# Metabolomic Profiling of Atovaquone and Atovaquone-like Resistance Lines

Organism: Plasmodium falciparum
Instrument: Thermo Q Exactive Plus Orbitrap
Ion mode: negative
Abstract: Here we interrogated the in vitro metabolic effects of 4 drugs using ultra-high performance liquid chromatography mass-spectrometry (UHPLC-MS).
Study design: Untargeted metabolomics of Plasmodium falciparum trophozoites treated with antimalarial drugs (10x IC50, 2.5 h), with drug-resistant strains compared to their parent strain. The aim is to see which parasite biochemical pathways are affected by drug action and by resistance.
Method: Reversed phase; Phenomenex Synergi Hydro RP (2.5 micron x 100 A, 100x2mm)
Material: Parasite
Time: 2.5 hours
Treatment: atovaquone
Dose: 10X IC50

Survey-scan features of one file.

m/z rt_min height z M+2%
504.045 11.08 1.7e5 1 -
715.102 11.08 1.2e5 1 -
130.865 11.08 1.0e5 - -
277.086 11.08 9.5e4 - -
428.059 11.09 6.5e5 1 -
219.087 11.09 1.4e5 - -
306.229 11.09 1.2e5 1 -
274.203 11.10 2.5e5 1 -
373.308 11.11 5.9e5 1 -
310.169 11.11 2.6e5 - -
330.167 11.11 1.8e5 1 -
429.370 11.11 1.4e5 - -
394.123 11.12 1.5e5 1 -
129.056 11.13 4.9e5 1 -
451.352 11.13 9.8e4 - -
122.025 11.17 6.2e5 1 -
204.028 11.17 9.3e4 - -
141.056 11.22 2.2e5 - -
159.066 11.22 2.1e5 - -
116.035 11.22 1.5e5 - -
219.087 11.23 1.9e5 1 -
378.188 11.23 1.5e5 1 -
321.232 11.23 1.0e5 - -
368.154 11.24 1.2e5 - -
218.103 11.25 2.2e5 1 -
279.099 11.26 1.4e5 1 -
141.055 11.28 2.1e5 - -
262.130 11.34 1.7e5 - -
116.973 11.34 1.1e5 - -
324.216 11.34 1.0e5 - -
213.075 11.34 9.4e4 - -
361.046 11.35 3.3e5 - -
345.276 11.38 1.7e5 - -
213.075 11.45 1.1e5 - -
327.038 11.46 3.7e5 - -
155.033 11.47 2.3e5 - -
209.059 11.47 2.1e5 - -
261.134 11.47 1.4e5 1 -
231.019 11.47 1.2e5 - -
232.119 11.48 2.4e5 - -
263.007 11.48 2.3e5 1 -
355.069 11.48 1.6e5 - -
333.055 11.48 9.8e4 - -
228.160 11.49 1.0e5 - -
265.032 11.53 1.1e5 - -
510.218 11.56 2.0e5 1 -
213.075 11.60 1.2e5 - -
216.161 11.61 2.3e5 - -
200.166 11.62 4.1e5 1 -
173.082 11.62 3.8e5 - -
251.051 11.63 5.2e5 - -
151.061 11.63 2.4e5 - -
189.077 11.63 1.3e5 - -
246.038 11.63 1.3e5 - -
213.075 11.63 1.2e5 - -
265.003 11.63 9.0e4 - -
273.066 11.64 3.7e5 - -
359.158 11.65 2.1e5 - -
279.083 11.66 2.0e5 - -
352.159 11.70 2.1e5 - -
180.067 11.70 1.0e5 - -
186.114 11.74 1.8e5 - -
196.092 11.76 2.0e5 1 -
217.108 11.76 1.4e5 - -
260.150 11.76 1.4e5 1 20
141.056 11.77 3.9e5 - -
138.020 11.77 3.9e5 1 -
389.168 11.77 3.3e5 1 -
330.061 11.77 2.3e5 1 -
246.135 11.77 2.3e5 - -
151.061 11.77 2.3e5 - -
235.119 11.77 1.3e5 - -
274.166 11.77 8.9e4 - -
265.169 11.77 8.8e4 - -
183.028 11.78 4.0e5 - -
229.192 11.78 1.9e5 1 -
174.114 11.78 1.4e5 - -
213.075 11.78 1.2e5 - -
243.171 11.78 1.2e5 - -
211.059 11.78 1.1e5 - -
262.166 11.80 9.1e4 - -
283.055 11.81 1.3e5 - -
161.046 11.84 1.5e5 - -
194.095 11.85 6.1e5 - -
131.035 11.85 5.5e5 - -
131.071 11.85 3.1e5 - -
204.124 11.85 2.5e5 - -
151.061 11.85 2.5e5 - -
368.108 11.85 1.3e5 - -
234.135 11.85 1.2e5 - -
174.077 11.85 9.1e4 - -
114.092 11.86 4.2e5 1 -
154.087 11.86 3.1e5 - -
356.104 11.86 3.0e5 1 -
230.176 11.86 2.6e5 - -
354.129 11.86 1.5e5 - -
187.061 11.86 1.4e5 - -
143.071 11.86 1.3e5 - -
204.121 11.86 1.3e5 - -
150.056 11.86 1.2e5 - -
286.239 11.86 1.2e5 - -
228.197 11.86 1.1e5 - -
269.039 11.86 1.0e5 - -
134.047 11.86 8.9e4 - -
279.021 11.87 2.6e5 - -
224.127 11.87 1.5e5 - -
229.046 11.87 1.1e5 - -
153.016 11.87 1.0e5 - -
355.007 11.87 9.2e4 - -
152.019 11.87 8.9e4 - -
184.115 11.87 8.8e4 - -
474.236 11.88 6.7e5 1 -
161.046 11.88 2.2e5 - -
304.079 11.88 1.4e5 - -
395.043 11.88 1.4e5 - -
232.995 11.88 1.1e5 - -
299.050 11.88 1.1e5 - -
243.023 11.88 1.0e5 - -
157.025 11.89 4.6e5 - -
285.070 11.89 2.4e5 - -
301.035 11.89 9.7e4 - -
204.942 11.89 8.8e4 - -
162.931 11.90 9.3e4 - -
132.014 11.90 9.2e4 - -
133.014 11.91 6.0e5 - -
508.190 11.91 2.2e5 1 -
650.280 11.91 1.7e5 1 -
174.994 11.91 1.4e5 - -
375.066 11.91 9.4e4 - -
133.027 11.92 1.4e5 - -
175.069 11.92 1.3e5 - -
291.047 11.92 1.1e5 - -
451.132 11.93 2.3e5 1 -
175.077 11.93 1.9e5 - -
134.034 11.94 4.5e5 - -
741.113 11.94 2.2e5 - -
318.094 11.94 2.0e5 - -
116.007 11.94 1.3e5 - -
132.045 11.94 1.1e5 - -
152.072 11.94 9.7e4 - -
175.059 11.95 4.8e5 - -
175.019 11.95 3.4e5 - -
275.961 11.95 2.8e5 - -
273.013 11.95 2.7e5 - -
132.015 11.95 2.0e5 - -
174.970 11.95 1.1e5 - -
175.083 11.95 9.8e4 - -
175.051 11.95 5.3e5 - -
132.040 11.95 1.3e5 - -
175.003 11.95 1.3e5 - -
132.045 11.95 1.0e5 - -
174.994 11.96 2.6e5 - -
175.076 11.96 1.7e5 - -
527.123 11.97 4.8e5 1 -
127.466 11.97 4.5e5 - -
175.005 11.97 1.6e5 3 -
275.965 11.97 1.4e5 - -
175.070 11.97 1.2e5 - -
879.210 11.97 1.1e5 1 -
175.367 11.97 1.0e5 - -
725.149 11.98 2.8e5 - -
703.167 11.98 9.8e4 - -
586.310 11.98 9.6e4 - -
201.032 12.00 2.8e5 - -
174.707 12.00 2.2e5 - -
272.967 12.00 1.6e5 - -
116.007 12.00 1.6e5 - -
175.365 12.00 1.3e5 - -
550.108 12.00 1.1e5 - -
351.012 12.00 1.1e5 - -
121.029 12.01 2.8e5 - -
133.027 12.01 1.9e5 - -
901.192 12.01 9.5e4 - -
275.961 12.03 3.0e5 - -
132.045 12.06 1.4e5 - -
221.039 12.06 1.1e5 - -
175.060 12.07 6.0e5 1 -
549.105 12.07 5.9e5 - -
147.030 12.07 4.6e5 1 -
571.087 12.07 2.9e5 1 -
275.961 12.07 2.5e5 - -
114.092 12.07 2.3e5 - -
565.070 12.07 2.0e5 - -
161.046 12.07 1.5e5 - -
175.070 12.07 9.0e4 - -
115.921 12.08 5.1e5 - -
389.027 12.08 2.0e5 - -
175.007 12.08 1.6e5 - -
747.131 12.08 1.5e5 1 -
159.030 12.08 1.1e5 - -
261.055 12.08 1.1e5 - -
132.015 12.08 1.0e5 - -
162.931 12.08 1.0e5 - -
449.048 12.08 1.0e5 - -
175.052 12.10 2.0e5 - -
175.019 12.10 1.4e5 - -
175.008 12.10 1.2e5 - -
437.116 12.10 1.0e5 - -
395.043 12.11 2.4e5 1 -
141.056 12.11 1.5e5 - -
